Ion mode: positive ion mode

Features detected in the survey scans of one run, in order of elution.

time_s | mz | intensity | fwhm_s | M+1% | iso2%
1094 | 450.768 | 1.6e1 | 8 | - | -
1095 | 255.858 | 1.8e1 | 10 | - | -
1095 | 308.882 | 9.1e0 | 6 | - | -
1095 | 592.673 | 6.6e0 | 9 | - | -
1096 | 691.562 | 1.0e1 | 6 | - | -
1096 | 398.763 | 9.1e0 | 10 | - | -
1097 | 291.822 | 2.0e1 | 8 | - | -
1097 | 329.843 | 1.7e1 | 11 | - | -
1097 | 519.689 | 1.0e1 | 10 | - | -
1097 | 146.933 | 7.1e0 | 6 | - | -
1098 | 446.756 | 1.6e1 | 6 | - | -
1099 | 380.842 | 2.0e1 | 12 | - | -
1099 | 101.508 | 1.3e1 | 11 | - | -
1099 | 163.946 | 9.1e0 | 5 | - | -
1099 | 109.965 | 6.1e0 | 8 | - | -
1101 | 185.991 | 1.7e1 | 8 | - | -
1101 | 410.784 | 1.6e1 | 10 | - | -
1101 | 124.961 | 1.4e1 | 8 | - | -
1101 | 545.659 | 1.3e1 | 7 | - | -
1101 | 195.912 | 9.1e0 | 11 | - | -
1101 | 100.955 | 8.1e0 | 4 | - | -
1101 | 155.011 | 8.1e0 | 9 | - | -
1101 | 158.003 | 7.1e0 | 16 | - | -
1102 | 108.964 | 1.3e1 | 6 | - | -
1102 | 116.967 | 6.2e0 | 5 | - | -
1103 | 386.846 | 1.8e1 | 10 | - | -
1105 | 125.964 | 1.9e1 | 10 | - | -
1105 | 144.970 | 1.3e1 | 8 | - | -
1105 | 297.082 | 1.2e1 | 12 | - | -
1105 | 660.597 | 5.6e0 | 9 | - | -
1106 | 125.967 | 1.7e1 | 15 | - | -
1106 | 403.751 | 1.4e1 | 10 | - | -
1106 | 178.992 | 1.0e1 | 21 | - | -
1107 | 386.840 | 1.6e1 | 9 | - | -
1107 | 108.961 | 1.5e1 | 5 | - | -
1109 | 223.070 | 8.1e0 | 7 | - | -
1109 | 534.777 | 7.1e0 | 6 | - | -
1109 | 262.856 | 7.1e0 | 9 | - | -
1110 | 388.843 | 1.2e1 | 9 | - | -
1110 | 260.884 | 1.1e1 | 8 | - | -
